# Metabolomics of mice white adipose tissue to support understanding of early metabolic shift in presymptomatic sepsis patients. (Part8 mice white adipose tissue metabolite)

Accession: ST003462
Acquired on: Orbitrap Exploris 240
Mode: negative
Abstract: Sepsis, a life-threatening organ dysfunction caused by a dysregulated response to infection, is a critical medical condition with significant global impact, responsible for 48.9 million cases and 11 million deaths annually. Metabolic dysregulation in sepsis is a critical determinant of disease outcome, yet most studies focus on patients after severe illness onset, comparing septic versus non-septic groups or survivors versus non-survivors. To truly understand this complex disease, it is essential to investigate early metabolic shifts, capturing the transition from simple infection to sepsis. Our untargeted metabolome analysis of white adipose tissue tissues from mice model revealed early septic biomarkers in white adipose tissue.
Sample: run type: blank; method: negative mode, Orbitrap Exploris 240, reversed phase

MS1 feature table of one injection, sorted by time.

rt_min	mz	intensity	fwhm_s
12.48	181.907	3.4e4	18
12.48	141.936	3.3e4	34
12.48	556.720	3.3e4	15
12.48	257.906	2.4e4	5
12.49	462.878	7.3e4	20
12.49	669.750	3.4e4	18
12.49	535.807	3.3e4	7
12.49	246.908	3.0e4	16
12.50	186.934	3.7e4	30
12.50	230.905	3.3e4	7
12.50	403.849	3.3e4	9
12.51	256.868	4.4e4	14
12.51	455.787	3.5e4	7
12.51	414.851	3.5e4	9
12.51	271.874	3.4e4	49
12.51	162.934	3.3e4	9
12.51	138.899	2.8e4	16
12.51	260.981	2.6e4	4
12.52	318.798	4.9e4	150
12.52	372.901	4.2e4	41
12.52	214.880	3.6e4	12
12.52	221.843	3.5e4	4
12.52	507.876	2.9e4	32
12.52	168.836	2.4e4	5
12.53	131.944	3.5e4	23
12.53	365.884	3.3e4	36
12.53	318.872	3.0e4	4
12.53	493.819	2.7e4	6
12.55	384.874	3.6e4	7
12.55	641.777	3.1e4	8
12.55	292.883	3.1e4	17
12.55	238.858	3.1e4	7
12.55	321.872	2.5e4	5
12.56	437.813	3.0e4	7
12.57	248.922	3.6e4	18
12.57	464.163	3.6e4	31
12.57	176.949	3.2e4	5
12.57	123.911	3.0e4	12
12.57	418.846	2.7e4	7
12.57	142.929	2.6e4	10
12.57	147.942	2.5e4	5
12.58	533.809	2.9e4	5
12.59	218.952	4.4e4	79
12.60	154.974	3.5e4	14
12.60	117.000	3.3e4	15
12.60	204.897	3.2e4	7
12.60	260.902	3.1e4	5
12.60	119.033	3.0e4	7
12.60	157.863	3.0e4	9
12.60	766.694	2.6e4	5
12.61	219.951	1.1e5	6
12.61	544.818	3.8e4	13
12.61	860.678	3.5e4	35
12.61	340.203	3.4e4	14
12.61	147.935	3.2e4	10
12.61	290.890	3.0e4	16
12.62	193.997	3.3e4	9
12.62	321.872	3.1e4	4
12.62	472.812	2.9e4	9
12.62	100.953	2.5e4	7
12.63	327.906	3.6e4	33
12.63	483.791	3.3e4	7
12.63	161.885	2.5e4	5
12.64	207.931	5.6e4	101
12.64	579.813	3.7e4	22
12.64	159.008	3.5e4	19
12.64	816.709	3.1e4	9
12.64	152.978	3.0e4	7
12.66	186.934	4.1e4	50
12.66	325.907	3.5e4	47
12.66	228.897	3.4e4	7
12.66	517.779	3.4e4	39
12.66	266.897	3.0e4	26
12.66	256.921	2.7e4	4
12.67	390.872	4.3e4	18
12.67	463.890	4.1e4	29
12.67	276.896	3.9e4	26
12.67	174.926	3.7e4	38
12.67	147.939	3.3e4	17
12.67	525.772	3.2e4	6
12.67	324.908	2.9e4	7
12.68	187.097	3.5e4	14
12.68	314.848	2.7e4	11
12.69	102.934	7.7e4	7
12.69	221.843	3.6e4	5
12.69	756.740	3.5e4	3
12.69	257.920	3.5e4	7
12.69	602.765	2.8e4	5
12.69	339.859	2.6e4	12
12.69	218.868	2.5e4	9
12.70	450.842	3.4e4	15
12.70	319.890	3.4e4	12
12.70	333.864	3.4e4	19
12.70	262.888	3.0e4	8
12.71	209.919	3.8e4	5
12.71	617.767	3.2e4	24
12.71	236.879	3.1e4	7
12.71	464.880	3.0e4	4
12.71	262.858	2.9e4	18
12.72	223.901	9.7e4	7
12.72	538.826	3.8e4	20
12.72	355.850	3.2e4	6
12.72	744.783	2.7e4	5
12.73	101.981	3.8e4	52
12.73	452.923	3.2e4	9
12.73	433.872	3.0e4	7
12.73	208.977	3.0e4	15
12.73	641.777	2.5e4	4
12.74	219.951	1.0e5	14
12.74	533.808	3.8e4	4
12.74	778.711	3.8e4	15
12.74	519.778	3.2e4	9
12.74	582.881	3.2e4	6
12.74	464.164	2.7e4	4
12.75	238.858	3.4e4	10
12.75	488.808	2.8e4	9
12.76	579.811	3.6e4	4
12.78	176.949	3.9e4	7
12.78	133.904	3.7e4	16
12.78	750.722	3.3e4	8
12.78	426.103	3.1e4	6
12.78	244.884	3.1e4	16
12.78	306.908	3.0e4	26
12.78	261.881	2.9e4	11
12.78	483.792	2.7e4	5
12.78	527.808	2.5e4	8
12.79	102.934	8.2e4	10
12.79	598.854	3.6e4	12
12.79	611.717	3.3e4	9
12.79	669.749	2.8e4	5
12.80	175.962	5.4e4	16
12.80	223.951	4.4e4	36
12.80	216.870	3.4e4	6
12.80	535.807	3.1e4	12
12.80	336.846	2.7e4	11
12.80	204.897	2.7e4	5
12.81	793.691	5.2e4	25
12.81	468.816	4.3e4	106
12.81	308.864	4.2e4	70
12.81	204.974	4.1e4	22
12.81	189.940	3.1e4	7
12.81	482.811	2.5e4	9
12.82	306.924	4.4e4	5
12.82	320.833	3.3e4	16
12.82	553.876	3.2e4	9
12.82	136.906	3.2e4	20
12.82	237.959	3.1e4	3
12.82	100.953	2.7e4	5
12.83	481.793	4.3e4	14
12.83	602.765	2.9e4	6
12.83	324.908	2.6e4	4
12.83	608.737	2.6e4	7
12.83	234.932	2.5e4	5
12.84	251.915	2.7e4	10
12.85	166.994	4.3e4	51
12.85	117.000	4.0e4	6
12.85	248.922	2.9e4	6
12.85	403.850	2.8e4	10
12.85	236.920	2.8e4	28
12.86	557.871	5.0e4	32
12.86	114.949	3.6e4	14
12.86	178.904	3.3e4	42
12.87	147.939	4.1e4	9
12.87	500.784	3.2e4	4
12.87	394.817	2.7e4	12
12.87	257.906	2.5e4	6
12.88	790.696	4.0e4	16
12.88	130.984	3.4e4	27
12.90	556.720	3.2e4	18
12.90	238.858	2.7e4	5
12.90	333.864	2.6e4	17
12.90	261.889	2.5e4	3
12.90	261.901	2.5e4	4
12.91	437.814	3.7e4	18
12.91	176.949	3.3e4	17
12.91	216.870	3.1e4	11
12.91	131.944	2.7e4	8
12.91	128.871	2.5e4	12
12.91	328.891	2.5e4	6
12.92	522.777	3.7e4	4
12.93	276.896	3.4e4	45
12.93	171.947	3.1e4	17
12.93	488.808	2.4e4	3
12.93	314.849	2.4e4	3
12.94	462.878	6.8e4	16
12.94	246.908	3.9e4	26
12.94	181.907	3.0e4	12
12.95	189.940	3.6e4	13
12.95	284.878	3.1e4	9
12.95	330.827	2.5e4	5
12.96	325.907	3.7e4	41
12.96	624.708	3.5e4	7
12.96	388.890	3.3e4	3
12.97	219.951	9.4e4	7
12.97	274.960	4.5e4	36
12.97	550.799	3.7e4	28
12.97	141.936	3.4e4	12
12.97	535.808	3.4e4	5
12.97	260.981	3.2e4	5
12.97	147.942	3.0e4	24
12.97	350.858	2.8e4	6
12.97	134.875	2.6e4	7
12.98	357.922	4.1e4	52
12.98	474.781	4.1e4	41
12.98	407.879	3.6e4	24
12.98	452.923	3.5e4	18
12.98	679.705	3.3e4	23
12.98	527.808	2.9e4	8
12.98	167.924	2.6e4	5
13.00	219.951	8.2e4	3
13.00	456.132	7.0e4	7
13.00	474.193	6.5e4	12
13.00	162.933	3.7e4	39
13.00	690.749	3.6e4	28
13.00	536.211	3.1e4	10
13.00	446.833	3.0e4	11
13.02	738.767	5.0e4	132
13.02	124.891	4.3e4	22
13.02	477.141	3.8e4	3
13.02	343.893	3.6e4	37
13.02	236.920	3.4e4	41
13.02	463.890	3.3e4	13
13.02	128.871	2.7e4	4
13.03	454.135	1.2e5	7
13.03	158.893	4.7e4	50
13.03	487.170	3.2e4	4
13.03	173.876	3.1e4	11
13.03	261.889	2.8e4	11
13.03	766.053	2.7e4	3
13.04	598.854	4.0e4	78
13.04	193.997	2.9e4	9
13.04	523.814	2.6e4	5
13.04	483.792	2.6e4	4
13.05	507.876	2.9e4	9
13.05	667.704	2.8e4	9
13.06	219.951	1.1e5	3
13.06	556.720	4.1e4	36
13.06	260.902	3.1e4	21
13.06	472.812	2.5e4	6
13.07	102.933	6.7e4	7
13.07	83.931	4.0e4	16
13.07	522.777	3.3e4	10
13.07	203.074	3.2e4	10
13.08	147.942	3.3e4	4
13.08	608.736	2.7e4	4
13.08	237.959	2.4e4	7
13.09	451.808	3.4e4	8
13.09	330.827	3.2e4	6
13.09	591.762	2.9e4	5
13.09	261.881	2.7e4	7
13.10	127.942	6.0e4	87
13.10	318.891	2.8e4	15
13.10	119.033	2.6e4	9
13.12	166.994	4.6e4	107
13.12	324.846	2.8e4	4
13.13	214.880	3.9e4	13
13.13	319.890	3.7e4	23
13.13	418.845	3.2e4	9
13.13	561.866	3.0e4	5
13.13	290.890	3.0e4	28
13.13	248.922	3.0e4	10
13.13	320.834	2.7e4	5
13.13	495.791	2.6e4	4
13.13	494.816	2.5e4	5
13.13	732.749	2.4e4	9
13.14	489.825	4.0e4	13
13.14	611.718	3.3e4	12
13.14	348.839	3.1e4	10
13.14	186.114	3.0e4	7
13.14	147.935	2.9e4	26
13.14	131.944	2.9e4	13
13.14	328.891	2.9e4	14
13.14	340.203	2.7e4	11
13.15	199.887	4.8e4	187
13.16	271.874	4.0e4	15
13.16	669.749	4.0e4	28
13.16	594.838	3.8e4	21
13.16	136.906	3.6e4	12
13.16	214.926	3.5e4	9
13.16	417.849	3.2e4	28
13.16	244.884	3.0e4	9
13.16	267.934	2.7e4	5
13.17	496.790	4.8e4	17
13.17	182.902	3.3e4	16
13.17	204.974	3.3e4	11
13.17	305.910	3.2e4	23
13.17	141.868	2.7e4	7
13.18	174.926	4.9e4	36
13.18	223.951	3.5e4	28
13.18	189.940	2.7e4	5
13.19	519.778	3.5e4	28
13.19	266.896	3.4e4	9
13.19	173.876	2.9e4	7
13.19	756.741	2.9e4	11
13.19	766.695	2.7e4	8
13.19	480.793	2.6e4	5
13.20	165.844	4.2e4	62
13.20	426.829	4.1e4	140
13.20	238.858	3.5e4	17
13.20	355.849	3.2e4	6
13.20	678.797	2.6e4	13
13.21	102.934	7.3e4	9
13.21	544.819	4.1e4	27
13.21	136.872	3.3e4	22
13.21	404.954	2.9e4	11
13.22	193.839	3.4e4	7
13.22	483.792	2.6e4	5
13.24	610.810	5.2e4	87
13.24	130.984	3.7e4	9
13.24	191.946	3.7e4	21
13.24	679.704	3.2e4	5
13.24	174.961	2.7e4	6
13.24	337.876	2.5e4	11
13.25	250.884	3.7e4	16
13.25	330.899	2.8e4	20
13.25	624.707	2.8e4	14
13.25	157.863	2.7e4	7
13.26	257.920	4.7e4	27
13.26	384.873	4.4e4	13
13.26	624.755	4.2e4	91
13.26	171.947	3.5e4	10
13.26	167.924	2.7e4	18
13.27	200.859	1.1e5	3
13.27	241.914	7.4e4	28
13.27	212.921	7.0e4	7
13.27	158.939	5.1e4	82
13.27	199.851	3.9e4	4
13.27	187.873	3.6e4	14
13.27	128.871	3.0e4	9
13.27	218.952	2.7e4	7
13.28	223.901	1.0e5	3
13.28	394.817	3.9e4	19
13.28	248.922	3.5e4	4
13.28	202.929	3.1e4	7
13.28	561.865	2.9e4	9
13.29	517.779	3.5e4	9
13.29	426.104	2.6e4	19
13.30	204.018	5.8e4	27
13.30	553.876	3.1e4	10
13.30	398.887	2.8e4	9
13.31	219.951	1.0e5	3
13.31	102.934	8.6e4	8
13.31	204.897	3.1e4	5
13.32	121.923	3.9e4	19
13.32	306.908	3.2e4	19
13.32	611.718	3.0e4	9
13.32	477.778	3.0e4	9
13.32	260.981	2.8e4	8
13.32	535.807	2.7e4	14
13.33	496.790	3.8e4	22
13.33	178.904	3.6e4	11
13.33	86.947	3.1e4	9
13.33	100.905	2.7e4	5
13.35	522.776	3.2e4	11
13.35	450.843	3.1e4	5
13.35	463.891	2.9e4	13
13.36	141.936	4.3e4	15
13.36	748.724	3.5e4	4
13.36	348.839	3.3e4	12
13.36	790.696	3.3e4	7
13.36	466.796	3.2e4	17
13.37	616.768	3.6e4	10
13.37	83.931	3.5e4	10
13.37	262.858	3.2e4	20
13.38	224.909	4.7e4	16
13.38	261.889	3.4e4	18
13.38	344.864	3.3e4	10
13.38	318.891	3.2e4	7
13.38	230.905	3.0e4	14
13.38	328.890	2.7e4	7
13.39	538.826	3.1e4	18
13.39	403.850	3.1e4	11
13.40	488.778	3.6e4	14
13.40	592.764	2.7e4	6
13.41	219.950	8.7e4	6
13.41	673.742	4.6e4	112
13.41	327.906	4.1e4	27
13.41	669.749	3.5e4	13
13.41	244.884	3.4e4	16
13.41	539.825	3.1e4	21
13.41	606.787	2.7e4	5
13.41	168.836	2.5e4	3
13.41	220.945	2.4e4	6
13.42	300.953	4.2e4	72
13.42	544.818	3.6e4	3
13.42	319.890	3.3e4	13
13.42	130.984	3.1e4	3
13.42	766.695	2.8e4	5
13.42	557.814	2.6e4	5
13.43	147.942	4.2e4	30
13.43	157.863	3.5e4	15
13.43	193.839	2.9e4	3
13.43	152.978	2.6e4	7
13.43	253.927	2.4e4	7
13.44	478.777	5.3e4	57
13.44	538.801	3.9e4	12
13.44	398.887	3.8e4	3
13.44	343.893	3.2e4	28
13.44	324.908	3.1e4	6
13.44	324.846	2.5e4	7
